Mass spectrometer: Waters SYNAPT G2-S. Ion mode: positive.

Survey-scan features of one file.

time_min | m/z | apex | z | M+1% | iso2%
8.41 | 775.604 | 9.7e2 | - | - | -
8.41 | 825.620 | 8.4e2 | - | - | -
8.50 | 117.960 | 1.3e3 | - | - | -
8.56 | 119.086 | 2.0e3 | - | - | -
8.56 | 654.550 | 1.7e3 | - | - | -
8.56 | 133.101 | 1.6e3 | - | - | -
8.56 | 822.597 | 1.3e3 | - | - | -
8.56 | 126.960 | 1.1e3 | - | - | -
8.71 | 816.553 | 1.9e3 | - | - | -
8.71 | 105.070 | 1.2e3 | - | - | -
8.85 | 804.468 | 1.4e3 | - | - | -
8.91 | 109.101 | 1.5e3 | - | - | -
9.00 | 799.667 | 1.9e3 | - | - | -
9.06 | 682.430 | 2.0e3 | - | - | -
9.77 | 104.071 | 1.9e3 | - | - | -
9.85 | 273.167 | 1.5e3 | - | - | -
9.91 | 173.079 | 1.9e3 | - | - | -
10.00 | 105.954 | 1.9e3 | - | - | -
10.00 | 317.120 | 1.9e3 | - | - | -
10.00 | 125.107 | 1.4e3 | - | - | -
10.00 | 361.147 | 1.3e3 | - | - | -
10.00 | 171.099 | 1.2e3 | - | - | -
10.06 | 828.646 | 2.1e3 | - | - | -
10.06 | 185.114 | 1.2e3 | - | - | -
10.06 | 199.181 | 1.2e3 | - | - | -
10.06 | 122.097 | 1.2e3 | - | - | -
10.14 | 373.121 | 1.3e3 | - | - | -
10.20 | 375.214 | 1.4e3 | - | - | -
10.20 | 179.064 | 1.0e3 | - | - | -
10.26 | 125.082 | 1.5e3 | - | - | -
10.26 | 146.981 | 1.1e3 | - | - | -
10.26 | 847.574 | 1.0e3 | - | - | -
10.34 | 612.607 | 1.5e3 | - | - | -
10.48 | 783.435 | 2.0e3 | - | - | -
10.48 | 776.574 | 2.0e3 | - | - | -
10.48 | 645.488 | 1.7e3 | - | - | -
10.48 | 645.411 | 1.6e3 | - | - | -
10.48 | 750.578 | 1.5e3 | - | - | -
10.48 | 802.587 | 1.4e3 | 1 | 61 | -
10.48 | 813.628 | 7.5e2 | - | - | -
10.48 | 185.076 | 7.5e2 | - | - | -
10.54 | 586.592 | 1.6e3 | 1 | 43 | -
10.54 | 804.494 | 1.2e3 | - | - | -
10.54 | 630.614 | 7.0e2 | - | - | -
10.54 | 125.000 | 4.6e2 | - | - | -
10.62 | 844.603 | 1.4e3 | - | - | -
10.62 | 810.560 | 1.2e3 | - | - | -
10.62 | 842.669 | 9.9e2 | - | - | -
10.62 | 843.666 | 8.7e2 | - | - | -
10.62 | 158.096 | 3.9e2 | - | - | -
10.62 | 465.173 | 3.8e2 | - | - | -
10.62 | 806.088 | 3.2e2 | - | - | -
10.68 | 838.629 | 1.9e3 | - | - | -
10.68 | 742.535 | 1.7e3 | - | - | -
10.68 | 658.554 | 1.2e3 | - | - | -
10.68 | 759.435 | 1.1e3 | 1 | 39 | -
10.68 | 669.542 | 8.6e2 | - | - | -
10.68 | 832.521 | 6.5e2 | - | - | -
10.68 | 326.379 | 5.1e2 | - | - | -
10.68 | 804.052 | 2.6e2 | - | - | -
10.74 | 785.452 | 1.5e3 | - | - | -
10.74 | 790.630 | 1.2e3 | - | - | -
10.74 | 771.488 | 6.9e2 | - | - | -
10.74 | 806.679 | 4.8e2 | - | - | -
10.82 | 769.489 | 1.9e3 | - | - | -
10.82 | 719.459 | 1.5e3 | - | - | -
10.82 | 750.500 | 6.8e2 | 1 | 36 | -
10.82 | 598.492 | 6.1e2 | - | - | -
10.82 | 805.051 | 3.4e2 | - | - | -
10.88 | 185.078 | 4.9e2 | - | - | -
10.88 | 807.235 | 3.5e2 | - | - | -
10.88 | 807.069 | 2.9e2 | - | - | -
10.96 | 806.635 | 7.1e2 | - | - | -
10.96 | 807.495 | 6.0e2 | - | - | -
11.01 | 807.528 | 2.1e3 | - | - | -
11.01 | 776.523 | 7.6e2 | - | - | -
11.01 | 808.642 | 2.6e2 | - | - | -
11.01 | 647.511 | 1.6e2 | - | - | -
11.09 | 787.505 | 2.0e3 | - | - | -
11.09 | 766.575 | 1.6e3 | - | - | -
11.09 | 760.489 | 1.4e3 | 1 | 57 | -
11.09 | 103.956 | 1.3e3 | - | - | -
11.09 | 632.630 | 9.9e2 | - | - | -
11.09 | 783.521 | 8.6e2 | - | - | -
11.09 | 689.560 | 8.5e2 | - | - | -
11.09 | 816.690 | 8.5e2 | - | - | -
11.09 | 627.539 | 6.9e2 | - | - | -
11.09 | 573.487 | 6.5e2 | - | - | -
11.09 | 810.516 | 4.9e2 | - | - | -
11.09 | 809.054 | 3.5e2 | - | - | -
11.09 | 809.206 | 3.5e2 | - | - | -
11.21 | 802.476 | 1.4e3 | - | - | -
11.21 | 846.539 | 1.4e3 | 1 | 78 | -
11.21 | 831.582 | 6.8e2 | - | - | -
11.21 | 784.039 | 3.9e2 | - | - | -
11.21 | 343.286 | 3.3e2 | - | - | -
11.21 | 785.635 | 2.5e2 | - | - | -
11.21 | 783.721 | 2.1e2 | - | - | -
11.21 | 784.775 | 1.6e2 | - | - | -
11.29 | 754.531 | 1.5e3 | - | - | -
11.29 | 651.525 | 6.3e2 | - | - | -
11.29 | 714.519 | 2.6e2 | - | - | -
11.35 | 759.747 | 4.7e2 | - | - | -
11.35 | 759.278 | 2.4e2 | - | - | -
11.35 | 760.057 | 2.3e2 | - | - | -
11.42 | 759.628 | 7.4e2 | - | - | -
11.42 | 721.476 | 6.1e2 | - | - | -
11.42 | 760.118 | 5.3e2 | - | - | -
11.42 | 737.450 | 3.6e2 | - | - | -
11.42 | 760.520 | 3.2e2 | - | - | -
11.42 | 759.495 | 2.7e2 | 3 | 112 | -
11.42 | 759.669 | 2.6e2 | - | - | -
11.42 | 760.042 | 2.0e2 | - | - | -
11.42 | 785.203 | 1.8e2 | - | - | -
11.48 | 785.383 | 2.4e2 | 3 | 88 | -
11.56 | 632.632 | 2.1e3 | 1 | 24 | -
11.56 | 804.483 | 7.6e2 | - | - | -
11.56 | 833.596 | 5.6e2 | - | - | -
11.56 | 778.549 | 4.5e2 | - | - | -
11.56 | 769.537 | 3.5e2 | - | - | -
11.56 | 785.474 | 3.0e2 | - | - | -
11.56 | 803.471 | 2.9e2 | - | - | -
11.56 | 785.501 | 2.6e2 | - | - | -
11.68 | 778.537 | 1.9e3 | 1 | 65 | -
11.68 | 784.519 | 7.5e2 | - | - | -
11.68 | 789.511 | 5.6e2 | - | - | -
11.68 | 747.488 | 5.2e2 | - | - | -
11.68 | 835.662 | 3.9e2 | - | - | -
11.68 | 816.542 | 3.2e2 | - | - | -
11.68 | 725.559 | 3.0e2 | - | - | -
11.68 | 785.033 | 2.8e2 | - | - | -
11.76 | 815.696 | 2.1e3 | 1 | 40 | -
11.76 | 780.493 | 1.7e3 | - | - | -
11.76 | 778.477 | 1.7e3 | 1 | 42 | -
11.76 | 784.530 | 1.7e3 | - | - | -
11.76 | 754.533 | 1.6e3 | 1 | 57 | -
11.76 | 748.529 | 1.5e3 | 1 | 45 | -
11.76 | 820.617 | 1.5e3 | 1 | 30 | -
11.76 | 804.548 | 1.5e3 | - | - | -
11.76 | 756.557 | 1.3e3 | 1 | 44 | -
11.76 | 802.481 | 1.2e3 | - | - | -
11.76 | 124.087 | 9.1e2 | - | - | -
11.76 | 774.544 | 7.8e2 | - | - | -
11.76 | 718.580 | 7.3e2 | - | - | -
11.76 | 826.596 | 7.1e2 | - | - | -
11.76 | 776.556 | 6.6e2 | - | - | -
11.76 | 844.525 | 4.4e2 | - | - | -
11.76 | 313.275 | 3.6e2 | - | - | -
11.76 | 718.568 | 3.3e2 | - | - | -
11.76 | 637.512 | 3.2e2 | - | - | -
11.76 | 728.522 | 2.7e2 | - | - | -
11.76 | 105.954 | 2.7e2 | - | - | -
11.81 | 744.589 | 1.7e3 | 1 | 42 | -
11.81 | 818.566 | 1.0e3 | - | - | -
11.81 | 848.605 | 7.2e2 | - | - | -
11.81 | 724.519 | 5.8e2 | - | - | -
11.81 | 820.602 | 3.6e2 | - | - | -
11.89 | 795.561 | 1.2e3 | - | - | -
11.95 | 764.595 | 8.2e2 | - | - | -
12.03 | 761.708 | 3.2e2 | - | - | -
12.03 | 761.897 | 3.1e2 | - | - | -
12.03 | 762.099 | 3.0e2 | - | - | -
12.03 | 761.755 | 2.1e2 | - | - | -
12.03 | 761.208 | 1.7e2 | - | - | -
12.09 | 788.222 | 3.2e2 | - | - | -
12.09 | 788.139 | 3.2e2 | - | - | -
12.09 | 788.102 | 3.1e2 | - | - | -
12.09 | 788.375 | 2.6e2 | - | - | -
12.09 | 786.080 | 2.0e2 | - | - | -
12.14 | 786.663 | 5.3e2 | - | - | -
12.14 | 787.974 | 4.0e2 | 3 | 80 | -
12.14 | 787.338 | 3.6e2 | - | - | -
12.14 | 787.303 | 3.3e2 | - | - | -
12.14 | 761.955 | 2.3e2 | - | - | -
12.22 | 749.507 | 1.2e3 | 1 | 45 | -
12.22 | 690.510 | 7.8e2 | - | - | -
12.22 | 765.484 | 6.7e2 | - | - | -
12.22 | 787.533 | 6.1e2 | 2 | 72 | -
12.22 | 788.084 | 5.7e2 | - | - | -
12.22 | 788.255 | 4.7e2 | - | - | -
12.22 | 773.530 | 4.0e2 | - | - | -
12.22 | 787.111 | 3.7e2 | 3 | 76 | -
12.22 | 754.471 | 3.5e2 | - | - | -
12.22 | 787.910 | 3.3e2 | - | - | -
12.22 | 788.922 | 3.3e2 | - | - | -
12.22 | 787.950 | 3.1e2 | - | - | -
12.22 | 787.424 | 2.9e2 | 2 | 91 | -
12.22 | 786.872 | 2.9e2 | 2 | 104 | -
12.22 | 786.850 | 2.7e2 | - | - | -
12.22 | 787.132 | 2.3e2 | 3 | 230 | -
12.28 | 832.593 | 6.8e2 | - | - | -
12.28 | 788.194 | 4.3e2 | - | - | -
12.28 | 788.163 | 4.3e2 | - | - | -
12.28 | 788.323 | 3.4e2 | - | - | -
12.28 | 788.394 | 2.7e2 | - | - | -
12.28 | 760.672 | 2.2e2 | - | - | -
12.36 | 786.533 | 6.3e2 | - | - | -
12.36 | 846.597 | 4.5e2 | 1 | 58 | -
12.36 | 789.167 | 3.7e2 | 2 | 139 | -
12.42 | 670.611 | 1.8e3 | 1 | 49 | -
12.50 | 776.556 | 1.6e3 | - | - | -
12.50 | 718.575 | 1.3e3 | 1 | 33 | -
12.50 | 783.636 | 5.9e2 | - | - | -
12.50 | 821.583 | 5.4e2 | - | - | -
12.50 | 766.487 | 4.8e2 | - | - | -
12.50 | 757.619 | 3.3e2 | - | - | -
12.56 | 392.340 | 1.0e3 | - | - | -
12.56 | 779.573 | 7.4e2 | - | - | -
12.56 | 791.494 | 4.4e2 | - | - | -
12.56 | 726.543 | 4.2e2 | - | - | -
12.56 | 773.652 | 3.9e2 | - | - | -
12.61 | 686.566 | 1.3e3 | - | - | -
12.61 | 686.583 | 1.2e3 | - | - | -
12.61 | 445.293 | 1.0e3 | - | - | -
12.61 | 630.544 | 8.5e2 | - | - | -
12.61 | 775.523 | 8.0e2 | - | - | -
12.61 | 269.226 | 7.4e2 | - | - | -
12.61 | 770.604 | 5.7e2 | - | - | -
12.69 | 820.572 | 7.0e2 | - | - | -
12.69 | 801.546 | 6.4e2 | - | - | -
12.69 | 805.560 | 6.4e2 | - | - | -
12.69 | 775.532 | 4.8e2 | - | - | -
12.69 | 771.635 | 4.3e2 | - | - | -
12.69 | 804.697 | 3.9e2 | - | - | -
12.69 | 804.507 | 3.5e2 | - | - | -
12.69 | 725.538 | 3.3e2 | - | - | -
12.75 | 607.231 | 1.8e3 | - | - | -
12.75 | 591.256 | 1.6e3 | - | - | -
12.75 | 489.319 | 1.5e3 | - | - | -
12.75 | 473.343 | 1.5e3 | - | - | -
12.75 | 776.565 | 1.1e3 | - | - | -
12.75 | 830.564 | 8.2e2 | - | - | -
12.75 | 821.529 | 5.5e2 | - | - | -
12.75 | 111.092 | 5.1e2 | - | - | -
12.75 | 326.377 | 4.6e2 | - | - | -
12.75 | 748.495 | 4.0e2 | - | - | -
12.75 | 354.283 | 3.7e2 | - | - | -
12.75 | 637.245 | 2.8e2 | - | - | -
12.83 | 768.594 | 1.7e3 | 1 | 28 | -
12.83 | 788.527 | 1.6e3 | - | - | -
12.83 | 828.487 | 1.2e3 | - | - | -
12.83 | 733.519 | 1.1e3 | - | - | -
12.83 | 831.504 | 1.1e3 | - | - | -
12.83 | 123.092 | 7.8e2 | - | - | -
12.83 | 125.107 | 7.4e2 | - | - | -
12.83 | 805.504 | 5.8e2 | - | - | -
12.83 | 779.536 | 4.9e2 | - | - | -
12.83 | 171.099 | 4.7e2 | - | - | -
12.83 | 650.520 | 4.6e2 | - | - | -
12.83 | 779.482 | 4.6e2 | - | - | -
12.83 | 778.531 | 3.7e2 | - | - | -
12.83 | 814.572 | 3.3e2 | - | - | -
12.89 | 533.344 | 2.1e3 | - | - | -
12.89 | 679.310 | 2.1e3 | 1 | 33 | -
12.89 | 171.149 | 1.6e3 | - | - | -
12.89 | 832.536 | 1.3e3 | - | - | -
12.89 | 561.397 | 1.2e3 | - | - | -
12.89 | 619.309 | 1.1e3 | - | - | -
12.89 | 772.521 | 1.1e3 | 1 | 36 | -
12.89 | 512.416 | 7.1e2 | - | - | -
12.89 | 332.332 | 6.9e2 | - | - | -
12.89 | 174.127 | 5.8e2 | - | - | -
12.89 | 139.123 | 5.1e2 | - | - | -
12.89 | 187.125 | 4.6e2 | - | - | -
12.89 | 155.154 | 3.9e2 | - | - | -
12.89 | 360.246 | 3.5e2 | - | - | -
12.97 | 577.370 | 1.6e3 | - | - | -
12.97 | 848.650 | 8.3e2 | 1 | 85 | -
12.97 | 663.336 | 7.1e2 | - | - | -
12.97 | 556.441 | 6.4e2 | - | - | -
12.97 | 605.424 | 6.4e2 | - | - | -
12.97 | 621.395 | 5.9e2 | - | - | -
12.97 | 727.543 | 2.5e2 | - | - | -
13.03 | 788.562 | 1.0e3 | - | - | -
13.09 | 723.335 | 1.5e3 | 1 | 30 | -
13.17 | 767.363 | 1.5e3 | - | - | -
13.23 | 146.980 | 2.1e3 | - | - | -
13.23 | 229.141 | 1.7e3 | - | - | -
13.23 | 236.167 | 1.6e3 | - | - | -
13.23 | 778.483 | 1.1e3 | - | - | -
13.23 | 148.087 | 9.3e2 | - | - | -
13.23 | 831.587 | 8.9e2 | - | - | -
13.23 | 173.079 | 8.4e2 | - | - | -
13.23 | 377.120 | 8.3e2 | - | - | -
13.23 | 317.120 | 6.6e2 | - | - | -
13.23 | 179.064 | 6.4e2 | - | - | -
13.23 | 579.419 | 6.3e2 | - | - | -
13.23 | 199.180 | 6.2e2 | - | - | -
13.31 | 217.105 | 1.6e3 | - | - | -
13.31 | 122.097 | 1.5e3 | - | - | -
13.37 | 848.614 | 2.0e3 | - | - | -
13.37 | 848.537 | 1.9e3 | - | - | -
13.37 | 774.540 | 1.8e3 | - | - | -
13.37 | 826.477 | 1.6e3 | - | - | -
13.37 | 802.536 | 1.5e3 | - | - | -
13.37 | 848.512 | 1.1e3 | - | - | -
13.45 | 724.526 | 1.9e3 | - | - | -
13.45 | 748.581 | 1.7e3 | - | - | -
13.45 | 566.344 | 1.7e3 | - | - | -
13.45 | 846.538 | 1.7e3 | - | - | -
13.45 | 573.488 | 1.6e3 | - | - | -
13.45 | 606.377 | 1.6e3 | - | - | -
13.45 | 580.360 | 1.6e3 | - | - | -
13.45 | 844.496 | 1.4e3 | - | - | -
13.45 | 641.551 | 1.3e3 | - | - | -
13.52 | 109.970 | 1.9e3 | - | - | -
13.52 | 624.351 | 1.8e3 | - | - | -
13.52 | 243.884 | 1.6e3 | - | - | -
13.52 | 714.507 | 1.2e3 | - | - | -
13.52 | 385.331 | 1.1e3 | - | - | -
13.52 | 811.519 | 1.0e3 | - | - | -
13.66 | 114.964 | 1.3e3 | - | - | -
13.72 | 230.890 | 1.4e3 | - | - | -
13.72 | 246.862 | 9.5e2 | - | - | -
13.80 | 174.128 | 3.6e2 | - | - | -
13.86 | 217.859 | 1.3e3 | - | - | -
13.86 | 408.787 | 4.8e2 | - | - | -
13.86 | 425.222 | 2.5e2 | - | - | -
13.86 | 131.964 | 1.8e2 | - | - | -
13.94 | 258.886 | 1.2e3 | - | - | -
13.94 | 303.883 | 1.2e3 | - | - | -
13.94 | 135.992 | 9.9e2 | - | - | -
13.94 | 173.869 | 7.4e2 | - | - | -
13.94 | 282.223 | 4.3e2 | - | - | -
13.94 | 124.976 | 3.3e2 | - | - | -
13.94 | 196.410 | 3.2e2 | - | - | -
13.94 | 201.864 | 3.0e2 | - | - | -
13.94 | 375.850 | 2.9e2 | - | - | -
13.94 | 174.878 | 2.6e2 | - | - | -
13.94 | 248.902 | 2.3e2 | - | - | -
14.00 | 234.862 | 1.2e3 | - | - | -
14.00 | 411.756 | 1.2e3 | - | - | -
14.00 | 133.911 | 9.1e2 | - | - | -
14.00 | 412.762 | 6.2e2 | - | - | -
14.00 | 392.816 | 4.6e2 | - | - | -
14.00 | 185.894 | 4.3e2 | - | - | -
14.00 | 373.812 | 4.0e2 | - | - | -
14.00 | 136.463 | 3.0e2 | - | - | -
14.00 | 409.763 | 2.9e2 | - | - | -
14.00 | 370.214 | 2.9e2 | - | - | -
14.00 | 220.924 | 2.3e2 | - | - | -
14.00 | 305.864 | 2.2e2 | - | - | -
14.00 | 219.860 | 2.1e2 | - | - | -
14.05 | 172.977 | 2.1e3 | - | - | -
14.05 | 218.867 | 1.0e3 | - | - | -
14.05 | 172.862 | 7.6e2 | - | - | -
14.05 | 145.930 | 7.4e2 | - | - | -
14.05 | 156.966 | 4.2e2 | - | - | -
14.05 | 194.927 | 2.9e2 | - | - | -
14.05 | 159.964 | 2.1e2 | - | - | -
14.05 | 221.895 | 1.9e2 | - | - | -
14.13 | 275.888 | 1.4e3 | - | - | -
14.13 | 177.901 | 5.7e2 | - | - | -
14.13 | 453.786 | 5.5e2 | - | - | -
14.13 | 149.927 | 4.8e2 | - | - | -
14.13 | 128.971 | 4.4e2 | - | - | -
14.13 | 276.884 | 4.1e2 | - | - | -
14.13 | 210.927 | 3.6e2 | - | - | -
14.13 | 193.950 | 3.4e2 | - | - | -
14.13 | 291.863 | 3.2e2 | - | - | -
14.13 | 396.790 | 2.8e2 | - | - | -
14.13 | 310.159 | 2.8e2 | - | - | -
14.13 | 238.934 | 2.5e2 | - | - | -
14.13 | 259.864 | 2.5e2 | - | - | -
14.19 | 348.887 | 6.2e2 | - | - | -
14.19 | 342.185 | 4.9e2 | - | - | -
14.19 | 206.949 | 3.4e2 | - | - | -
14.19 | 265.864 | 2.1e2 | - | - | -
14.19 | 489.732 | 1.5e2 | - | - | -
14.27 | 213.887 | 5.7e2 | - | - | -
14.27 | 210.938 | 4.6e2 | - | - | -
14.27 | 411.242 | 3.5e2 | - | - | -
14.27 | 263.903 | 2.9e2 | - | - | -
14.27 | 240.392 | 2.9e2 | - | - | -
14.27 | 211.927 | 2.7e2 | - | - | -
14.27 | 199.943 | 2.4e2 | - | - | -
14.27 | 461.737 | 2.2e2 | - | - | -
14.27 | 341.842 | 1.9e2 | - | - | -
14.27 | 204.948 | 1.3e2 | - | - | -
14.33 | 237.938 | 8.2e2 | - | - | -
14.33 | 263.862 | 3.6e2 | - | - | -
14.33 | 194.947 | 2.5e2 | - | - | -
14.41 | 189.945 | 2.4e2 | - | - | -
14.41 | 412.768 | 2.1e2 | - | - | -
14.46 | 209.941 | 8.8e2 | - | - | -
14.46 | 287.917 | 4.3e2 | - | - | -
14.46 | 180.918 | 2.6e2 | - | - | -
14.46 | 214.922 | 2.0e2 | - | - | -
14.46 | 190.873 | 2.0e2 | - | - | -
14.46 | 306.858 | 1.6e2 | - | - | -
14.46 | 235.168 | 1.6e2 | - | - | -
14.52 | 276.890 | 2.8e2 | - | - | -
14.52 | 166.934 | 2.6e2 | - | - | -
14.60 | 220.113 | 3.4e2 | - | - | -
